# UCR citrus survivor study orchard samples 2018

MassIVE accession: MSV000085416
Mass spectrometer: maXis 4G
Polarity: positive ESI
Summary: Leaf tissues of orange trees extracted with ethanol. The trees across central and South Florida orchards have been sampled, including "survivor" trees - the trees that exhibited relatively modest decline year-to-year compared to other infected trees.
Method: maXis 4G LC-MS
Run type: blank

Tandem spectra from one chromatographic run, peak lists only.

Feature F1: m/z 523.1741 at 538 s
98.0699  9
183.0504  9
205.0494  12
229.0868  13
265.0836  100
266.0924  11
267.1100  20
281.0505  11
281.0792  68
282.0821  20
299.0833  10
302.0854  11
305.0838  10
329.1389  16
334.2065  10
391.2805  10
420.1443  14
453.0125  10

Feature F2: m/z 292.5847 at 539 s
129.8578  7
133.0990  9
139.0081  9
151.0782  8
171.1189  10
175.0374  9
198.9713  10
208.9666  10
221.0462  8
228.0799  8
235.1329  7
245.9443  10
251.0711  100
252.0764  10
273.9453  5
279.1763  9
281.0689  11
290.1026  12

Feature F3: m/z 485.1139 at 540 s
97.0651  6
167.0639  5
212.1098  5
229.0865  5
230.0895  5
259.0974  17
272.0717  4
333.1011  4
365.1996  5
369.1083  5
379.0592  5
392.1364  7
443.0803  5
450.5175  5
459.2175  6
476.1000  5
483.2511  6
485.1124  100

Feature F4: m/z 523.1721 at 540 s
81.0698  13
132.9869  13
211.1038  14
233.1606  11
263.0867  12
265.0814  100
267.0303  12
267.1003  38
268.0522  12
281.0779  21
282.0690  15
353.2024  13
392.0798  13
393.1740  14
472.8514  15
475.1808  12
506.1678  12
521.3206  19

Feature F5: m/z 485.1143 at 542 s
80.9467  2
107.0867  3
149.0347  2
157.0892  4
227.0640  3
237.0023  2
259.0951  11
261.0988  2
285.0941  2
307.8017  2
330.0394  3
349.1544  4
353.1980  3
374.1866  3
427.8694  2
478.1800  3
482.2468  3
485.1117  100

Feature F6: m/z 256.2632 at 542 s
86.0631  5
162.0307  4
171.0786  12
177.0548  4
187.0736  4
189.0564  8
193.0496  5
201.0543  16
203.0342  6
205.0524  11
213.0565  22
217.0509  18
227.0704  25
229.0503  100
241.0851  5
243.0654  8
244.0690  11
256.2628  71

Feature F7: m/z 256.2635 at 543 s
171.0811  5
189.0561  6
199.0751  6
201.0555  11
202.0232  5
202.0638  5
203.0366  8
205.0488  19
213.0521  9
215.0752  5
217.0466  10
217.0847  10
226.0611  4
227.0698  25
229.0497  70
243.0640  4
244.0717  7
256.2632  100

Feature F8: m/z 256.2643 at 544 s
144.0598  3
161.0611  5
189.0525  9
201.0529  8
203.0321  4
203.0699  3
205.0475  17
213.0565  7
215.0712  4
217.0507  10
217.0843  5
227.0712  25
228.0780  4
229.0506  50
231.0626  3
243.0655  4
244.0712  9
256.2648  100

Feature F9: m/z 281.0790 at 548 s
99.1098  9
125.0974  8
144.9923  10
165.0589  9
195.1338  9
198.9582  9
199.1002  4
207.1359  9
213.0395  8
223.1319  11
229.0435  7
237.1152  11
252.8824  13
258.0767  11
279.1218  13
279.2359  7
281.0809  100

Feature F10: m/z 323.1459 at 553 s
177.0927  7
181.0629  7
203.0341  7
209.0715  7
211.0745  11
217.0465  9
225.0936  9
229.0500  15
239.0726  17
241.0511  27
253.0976  9
255.0652  9
271.0971  11
281.0826  100
282.0961  10
297.1171  13
299.0890  26
321.1408  11

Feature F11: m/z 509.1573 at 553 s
194.0884  6
196.0703  5
213.0530  8
242.1490  5
251.0667  48
261.1057  5
265.0895  7
281.0787  100
281.1348  7
282.0770  15
299.0897  15
322.1528  5
379.0904  5
401.1030  5
401.1411  7
507.1009  7
507.2349  6
507.2659  7

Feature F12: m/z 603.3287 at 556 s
81.0293  22
82.0339  11
125.0555  7
137.0985  5
204.1814  7
243.1706  33
279.1232  5
280.1399  5
281.0160  6
281.0824  22
286.0188  5
343.2256  5
345.2399  60
346.2485  11
349.0284  5
349.1394  100
350.1441  13
464.3478  5

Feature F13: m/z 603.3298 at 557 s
81.0313  10
82.0332  5
125.0600  9
126.0627  7
137.0640  5
229.0797  6
242.8489  6
243.1734  18
244.1767  7
258.1143  5
275.1529  5
281.0783  16
345.2372  42
346.2455  14
349.1419  100
350.1420  23
492.6531  5
532.3219  5

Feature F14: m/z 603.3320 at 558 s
81.0323  7
90.9772  5
125.0546  8
128.9529  5
213.0541  6
220.0822  5
243.1693  7
256.9774  5
281.0714  7
313.1645  5
338.1105  6
343.2160  7
345.2425  50
346.2405  13
349.1398  100
350.1413  13
415.8590  5
477.0983  6

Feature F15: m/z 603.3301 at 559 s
81.0310  23
81.0691  8
113.0597  5
133.9879  4
213.0193  4
243.1704  28
279.1259  6
281.0809  15
290.1642  5
337.0163  5
345.2397  42
346.2398  10
349.1439  100
362.0612  5
367.1302  5
377.1673  4
393.0007  6
492.1530  5

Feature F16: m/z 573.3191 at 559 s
80.9469  10
81.0293  13
121.1013  13
213.0546  13
243.1732  18
244.1807  18
247.9302  10
249.1066  10
259.0955  10
269.0266  13
277.1469  12
345.2447  30
346.2531  11
349.1395  100
364.9490  10
367.1523  19
379.0773  13
383.0077  10

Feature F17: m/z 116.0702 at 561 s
92.9478  8
101.9410  6
116.0706  100

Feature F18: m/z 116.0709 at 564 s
97.0638  9
116.0710  100

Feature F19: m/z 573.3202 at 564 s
81.0329  14
163.1475  11
195.1015  12
243.1735  40
251.0754  12
301.0244  12
306.9752  12
314.8905  15
328.1648  12
339.9377  12
345.2392  79
346.2437  55
349.1426  100
350.1436  22
361.0583  15
436.1283  13
443.2016  14
470.1747  12

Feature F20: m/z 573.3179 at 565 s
81.0285  12
143.0678  14
177.0526  15
186.9971  12
188.9902  13
211.9381  12
218.8735  15
244.1099  13
249.1652  14
269.8825  19
343.2348  12
345.2422  95
346.2478  32
349.1412  100
361.0597  31
377.2515  13
450.1581  12
460.1717  13

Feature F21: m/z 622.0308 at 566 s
137.0520  21
161.0107  14
167.0301  20
243.1732  15
288.9346  14
297.1038  22
352.9558  19
365.1211  14
393.9703  17
397.1095  13
450.1685  16
496.0088  13
513.0014  16
520.3093  13
558.0120  17
585.1143  16
593.2911  13
622.0322  100

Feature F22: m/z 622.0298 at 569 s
125.0693  16
229.0853  15
230.0884  13
245.9379  18
257.0902  14
261.1787  19
264.1731  17
269.0726  14
286.9945  17
303.1693  13
349.1443  14
391.0107  14
393.9732  21
477.1907  16
528.1174  15
541.9506  15
558.0347  16
622.0280  100

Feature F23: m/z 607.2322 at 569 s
128.9981  4
203.1750  5
259.0810  4
281.0810  5
282.0923  5
296.0817  5
345.2395  8
346.2497  15
349.1428  100
350.1469  23
418.1487  4
605.2640  4

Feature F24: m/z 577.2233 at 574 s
125.0231  4
149.0160  4
231.1114  5
233.1525  4
251.0657  12
252.0726  7
252.8077  5
257.1570  6
321.1438  13
321.3267  5
335.2163  6
345.2427  5
346.2384  13
349.1408  100
350.1487  19
390.1505  5
448.0734  6
505.8303  5

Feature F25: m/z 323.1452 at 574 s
134.9994  10
135.1189  12
166.9677  11
212.0243  10
213.0503  15
215.0305  10
237.1201  11
239.0718  53
241.0465  17
255.0674  29
271.0977  14
281.0791  100
282.0841  16
285.1093  19
297.1095  28
299.0959  14
313.1958  12
321.1342  10

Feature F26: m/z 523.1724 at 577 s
163.1451  16
195.0470  16
196.8660  17
203.1726  18
229.1079  16
263.0782  17
265.0830  100
281.0846  49
285.0046  17
296.0992  24
299.0851  15
299.1667  17
315.0200  18
347.1861  16
403.0777  16
432.1895  16
454.8694  22
463.0218  20

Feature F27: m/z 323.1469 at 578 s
80.9498  11
117.0675  11
155.0873  17
212.0784  14
227.0735  21
235.0688  10
239.0750  14
241.0522  28
243.0658  23
253.0897  14
255.0636  21
259.0959  10
281.0769  100
282.0787  26
285.0460  11
285.1140  24
299.0838  20
304.0636  10

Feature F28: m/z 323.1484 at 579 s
81.0689  10
149.0983  11
159.0769  13
183.0773  12
185.0613  15
213.0558  12
230.0525  9
239.0713  39
241.0543  22
272.0707  10
281.0776  100
282.0761  11
285.1144  11
294.0698  11
299.0929  39
318.0342  13
321.1487  22
323.1469  15

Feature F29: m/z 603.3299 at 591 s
125.0568  6
139.0775  5
243.1717  20
244.1746  5
266.0523  6
270.2975  5
280.1320  7
281.0817  12
343.2264  8
345.2399  29
346.2430  7
349.0832  9
349.1403  100
350.1568  7
359.0942  5
439.8471  5
491.1389  7
601.3900  11

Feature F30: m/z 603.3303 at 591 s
81.0304  27
82.0377  11
125.0589  14
126.0623  14
153.0916  9
203.1756  8
243.1709  35
281.0794  18
343.2194  11
345.2413  64
346.2422  25
349.1420  100
350.1522  20
363.2577  12
466.5060  10
478.9458  9
491.8133  9
601.3895  11

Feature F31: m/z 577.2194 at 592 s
156.0862  8
216.9229  7
219.0550  7
238.1133  8
249.0707  9
254.1491  9
285.0788  8
320.2553  7
321.1509  8
337.2265  8
343.8300  12
345.2408  10
346.2355  8
347.2472  12
349.1438  100
350.1468  15
358.2194  11
446.3790  10

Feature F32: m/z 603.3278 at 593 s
81.0309  13
99.0415  9
107.0830  11
133.0996  11
171.1046  10
183.1051  9
203.1826  9
243.1727  64
263.0723  14
301.0554  12
339.1387  9
345.2421  83
346.2532  10
349.1419  100
350.1435  20
453.1836  10
464.1120  11
601.2922  9

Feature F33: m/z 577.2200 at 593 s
81.0257  7
123.0477  7
136.1075  8
136.9537  9
249.1564  7
251.0349  10
251.0728  16
269.0765  16
291.1237  10
292.2564  15
321.1411  28
331.7059  7
346.2419  22
349.1419  100
350.1584  9
496.8914  10
559.9330  7
575.3030  10

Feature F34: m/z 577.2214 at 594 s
81.0708  10
164.1514  11
166.9664  10
171.0173  10
243.1763  14
244.1718  14
249.1795  10
272.8902  10
288.0509  11
296.1282  10
317.2073  9
321.1396  16
349.1416  100
350.1413  29
384.1293  10
435.1611  10
444.0763  11
575.2896  11

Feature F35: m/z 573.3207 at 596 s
80.9449  12
81.0250  12
81.9318  16
83.0856  14
125.0566  17
229.0825  14
237.1051  15
259.0952  12
261.1824  19
266.9503  16
343.2251  14
345.2428  100
346.2485  33
347.2498  20
349.1371  76
350.1428  20
360.7540  12
570.5327  30

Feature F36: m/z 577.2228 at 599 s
219.0258  6
243.1718  6
260.8510  5
281.0820  5
283.0852  5
317.0335  7
321.1437  12
323.0194  6
345.2366  17
346.2468  18
347.2496  6
349.1404  100
350.1447  31
351.1271  8
419.1620  9
428.8305  5
448.2748  8
575.2526  9

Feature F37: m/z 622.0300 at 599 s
80.0233  17
90.9763  16
97.0638  15
139.0056  15
163.1455  16
168.9510  15
186.0704  32
229.0679  16
244.9248  15
247.1453  16
281.0708  15
291.0266  16
413.9718  18
436.2155  15
476.0056  17
619.4404  16
620.4190  17
622.0259  100

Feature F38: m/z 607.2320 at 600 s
281.0756  6
345.2361  9
346.2438  10
349.1417  100
350.1456  22
351.1501  4
605.2748  5

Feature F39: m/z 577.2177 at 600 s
111.0879  10
165.0910  12
179.0711  10
235.1159  13
243.1725  10
246.9038  12
250.1487  10
251.1675  10
259.1012  11
319.1335  10
320.2298  11
321.1332  24
321.1578  18
322.1634  11
346.2396  10
349.1402  100
350.1390  11
541.2534  10

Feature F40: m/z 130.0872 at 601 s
84.0789  11
100.9500  14
106.0128  14
130.0858  100

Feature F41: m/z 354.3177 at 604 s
77.0046  22
84.0894  12
115.0536  11
164.0823  10
176.0644  13
177.1593  13
205.1987  10
247.1274  11
250.0611  10
259.0966  11
295.2798  12
309.1110  16
313.2936  19
318.0934  11
331.0605  16
331.3057  100
331.9499  10
354.3178  10

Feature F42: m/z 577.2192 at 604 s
172.0356  9
184.0977  7
230.9337  6
243.1689  11
255.1199  7
269.0705  14
290.0936  7
295.1134  8
317.1119  7
317.1984  7
323.1458  7
346.2623  9
349.1429  100
350.1402  25
354.1392  9
367.1396  10
379.1589  6
405.1508  7

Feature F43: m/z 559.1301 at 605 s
99.9874  7
111.0811  10
124.0499  7
135.0818  9
153.0538  7
153.0921  7
161.0928  9
196.0799  7
221.9325  9
258.0902  14
304.2295  7
318.9688  8
331.8663  9
333.2017  7
373.1035  8
498.1267  7
543.4567  8
559.1369  100

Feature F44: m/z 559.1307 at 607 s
123.0359  2
177.0921  3
183.0986  3
199.0283  2
216.0252  2
223.0921  3
225.0647  2
229.0848  2
257.8649  2
285.9999  2
296.9995  2
347.1675  2
369.1935  4
374.0905  3
407.0751  3
538.9837  2
545.3644  3
559.1318  100

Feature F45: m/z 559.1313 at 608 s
121.0621  9
155.8808  7
163.0751  9
209.0263  8
223.9382  8
239.0898  8
241.0972  8
284.8871  9
297.2101  9
312.1552  8
313.1963  8
337.0903  7
354.8630  8
364.7754  8
404.9626  10
513.2425  12
521.7338  11
559.1306  100

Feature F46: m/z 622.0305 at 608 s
137.0583  12
181.0873  26
221.0283  11
269.9531  12
275.1641  12
277.0754  17
293.1366  14
297.1267  14
347.2949  12
413.9920  15
414.9637  12
441.0464  12
488.6678  12
491.1199  11
505.1405  13
559.1265  12
617.9883  12
622.0320  100

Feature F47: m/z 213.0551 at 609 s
95.0844  8
123.0812  23
125.9880  12
128.0623  11
129.0675  16
130.9342  17
139.9871  13
141.0767  18
144.0332  20
165.0722  12
179.0715  10
183.8262  13
185.0561  25
187.0456  18
197.0626  11
213.0560  100

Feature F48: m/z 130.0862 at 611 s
86.0935  5
102.9417  8
113.0575  3
114.0569  7
114.0927  11
119.0141  8
127.0117  8
130.0847  100

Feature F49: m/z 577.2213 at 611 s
81.0321  8
92.8976  11
111.0837  10
125.0568  8
125.0939  12
139.0730  8
213.0566  18
219.1802  11
251.0695  13
281.0890  11
292.2182  11
330.1577  8
345.2422  14
346.2213  10
349.1446  100
350.1497  37
387.2737  9
442.9227  9

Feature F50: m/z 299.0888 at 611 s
102.1230  8
119.0528  7
130.0479  11
152.0025  11
152.0573  8
158.9655  11
161.0548  8
175.0397  100
176.0393  8
184.8921  8
209.0731  8
213.0562  17
215.8861  13
231.1035  48
232.1084  8
241.0782  8
244.1000  7
248.0273  7

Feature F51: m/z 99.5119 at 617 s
88.0044  100
89.0021  12
94.0289  11
94.0605  14
96.0090  14
97.0079  20
98.0055  21

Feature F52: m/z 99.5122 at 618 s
78.9984  21
87.0054  9
88.0035  44
88.0230  8
89.0044  7
97.0091  100
98.0062  35

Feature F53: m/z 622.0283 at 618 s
80.9471  16
81.0315  17
82.9428  11
83.9283  11
142.9809  12
197.0542  12
209.1287  11
281.0710  12
342.2883  12
353.9543  12
361.2217  12
393.9730  15
458.1256  11
477.9888  11
529.0616  12
604.5271  13
620.4348  12
622.0261  100

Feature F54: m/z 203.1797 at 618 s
93.0671  38
95.0866  45
97.0638  47
114.9580  31
119.0858  48
123.1143  41
129.0670  31
144.9009  39
147.1161  47
162.9115  31
172.0240  28
184.0481  28
188.1122  49
189.0385  59
189.0649  32
191.0565  36
192.0407  35
203.1820  100

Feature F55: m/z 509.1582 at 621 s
114.0620  9
135.0815  8
181.1582  17
244.0684  7
251.0668  48
252.0802  7
265.0801  22
266.0875  8
267.1058  8
269.0755  11
280.1314  17
281.0803  100
282.0776  15
283.0872  11
293.1197  10
346.2509  7
394.3021  9
415.2481  8

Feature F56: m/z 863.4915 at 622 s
135.0061  12
137.0986  18
198.9643  21
276.8305  12
279.1145  13
285.0854  12
329.0289  12
466.2623  14
489.2579  12
492.9565  14
513.1877  14
583.2582  16
601.5124  23
609.2627  13
801.1992  12
805.4117  16
861.5217  16
863.4895  100

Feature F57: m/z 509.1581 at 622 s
121.1021  12
124.0507  12
130.0327  8
193.0651  10
209.0842  8
225.9525  10
229.0885  18
245.0335  9
251.0648  53
252.0726  18
265.0849  12
269.0752  13
281.0777  100
281.2045  11
299.0908  12
437.1519  8
494.1048  10
500.2177  12

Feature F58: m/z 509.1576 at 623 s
181.0895  6
191.0921  10
217.2034  6
251.0686  47
252.0642  11
259.0932  7
267.1115  8
269.0836  12
281.0776  100
282.0794  29
297.1322  7
299.0821  22
309.1569  10
315.0532  8
315.9834  6
343.0622  7
366.2771  7
442.1613  7

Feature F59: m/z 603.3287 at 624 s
125.0575  7
184.9801  8
202.8757  9
243.1747  13
261.1962  10
281.0789  11
282.0316  8
301.1648  8
327.1413  7
344.2409  9
345.1496  8
345.2372  74
346.2421  16
349.1418  100
350.1497  14
469.8754  10
477.3664  9
561.1716  9

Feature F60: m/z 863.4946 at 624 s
184.0776  14
229.9483  12
238.1120  17
247.2734  12
270.9882  15
292.9662  12
302.9800  12
304.0276  13
306.2895  16
358.9399  11
393.1574  13
446.7498  12
579.2303  14
583.2552  20
607.2364  23
618.7848  12
749.5494  12
863.4915  100

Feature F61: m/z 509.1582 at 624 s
219.2074  10
251.0675  72
252.0725  19
269.0789  13
275.1613  13
281.0799  100
282.0819  25
292.1031  16
299.0881  13
309.2242  12
339.9939  11
385.7161  11
442.6982  13
487.2302  11
489.3018  11
507.1708  11
507.3088  15
507.3677  11

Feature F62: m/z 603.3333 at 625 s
81.0310  11
82.0726  8
101.0581  7
163.1514  16
181.0531  11
209.0783  8
243.1748  14
280.1297  8
280.8123  8
281.0744  21
323.7847  8
342.1540  8
345.2436  59
346.2523  32
349.1437  100
350.1477  8
355.0460  8
565.8681  8

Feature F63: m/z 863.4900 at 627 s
158.0870  13
224.0260  14
243.0964  14
327.1426  14
329.0329  17
337.2787  13
487.2169  15
492.2291  14
527.0906  13
583.2509  13
589.5767  17
589.9921  16
598.8796  15
607.2665  36
633.5826  13
641.5127  19
821.0592  14
863.4834  100

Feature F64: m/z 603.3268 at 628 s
81.0301  17
125.0577  24
148.0216  6
148.1191  7
163.1511  6
229.0508  6
243.1715  32
283.0839  9
343.2242  6
345.1729  5
345.2398  70
346.2418  7
347.2362  6
349.1411  100
350.1392  18
362.2294  6
523.9038  6
592.1812  6

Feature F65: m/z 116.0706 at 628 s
92.9480  6
116.0708  100

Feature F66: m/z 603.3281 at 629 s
81.0304  16
123.0837  8
125.0576  17
164.0821  9
229.0558  10
250.2482  9
281.0818  16
282.0831  10
327.1281  9
345.2412  34
346.2471  14
349.1387  100
350.1440  18
419.0960  9
466.5521  10
547.7612  8
571.4407  9
601.5152  9

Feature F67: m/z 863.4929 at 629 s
164.9865  11
184.0731  10
245.0886  12
251.0676  10
265.1112  10
270.9951  15
328.8520  13
329.0253  14
345.2369  20
347.2111  11
349.1455  11
473.8950  11
484.2918  13
485.8206  11
667.3697  12
685.8350  10
859.4844  14
863.4962  100

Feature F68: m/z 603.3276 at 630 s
81.0300  15
81.0692  7
125.0579  19
133.0997  6
155.0386  6
179.0668  6
183.1058  9
184.8940  7
195.1022  6
243.1693  24
268.8343  6
281.0804  12
345.2373  35
345.2729  7
349.1428  100
350.1547  16
510.9094  6
585.3871  7

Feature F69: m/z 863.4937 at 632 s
201.0741  17
207.0975  17
216.1246  14
288.9980  15
291.9120  13
306.9019  13
332.9081  13
407.1989  13
471.3165  13
515.1804  15
539.9901  13
553.0410  14
583.2596  27
607.1977  13
668.3075  15
720.7286  16
757.3654  13
863.4896  100

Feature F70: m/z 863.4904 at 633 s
165.1636  15
232.8409  16
237.1481  15
264.9709  16
306.9173  18
313.2693  17
331.2144  14
365.1096  22
390.9532  15
439.1984  17
541.7545  14
583.2562  30
605.5363  17
616.6400  18
713.0010  18
760.0072  17
793.9843  16
863.4946  100

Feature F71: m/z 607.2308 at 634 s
81.0306  7
99.9810  5
143.0581  4
239.0225  5
252.1013  5
280.0615  5
281.0730  16
301.0748  5
307.1089  4
345.2369  9
349.1450  100
350.1466  21
351.1441  8
365.2569  5
428.8977  5
491.1516  7
498.1536  5
599.9076  5

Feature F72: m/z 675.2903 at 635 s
125.0538  10
137.0969  12
140.0703  10
161.0549  14
184.0703  10
204.1871  9
227.0599  11
278.1354  14
328.1317  10
342.7890  9
348.1584  14
349.1423  100
350.1452  22
351.0415  10
352.8606  11
450.3172  13
452.9529  9
554.5232  9

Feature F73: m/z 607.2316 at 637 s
197.0841  7
200.9463  6
243.1737  8
259.0548  7
290.9258  7
325.1399  8
345.2269  15
346.2495  7
346.4272  8
347.2477  8
348.6631  7
348.7177  7
349.1433  100
350.1442  40
351.1476  11
376.9039  7
590.0298  6
603.5659  7

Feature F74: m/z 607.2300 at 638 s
85.0271  7
119.0796  6
123.0778  7
239.1101  6
246.1641  7
298.9170  9
314.0514  8
319.2199  10
328.8314  7
348.2986  7
349.1426  100
350.1418  35
351.1562  7
381.1846  8
479.6528  8
491.1476  7
593.2416  6
605.4742  12
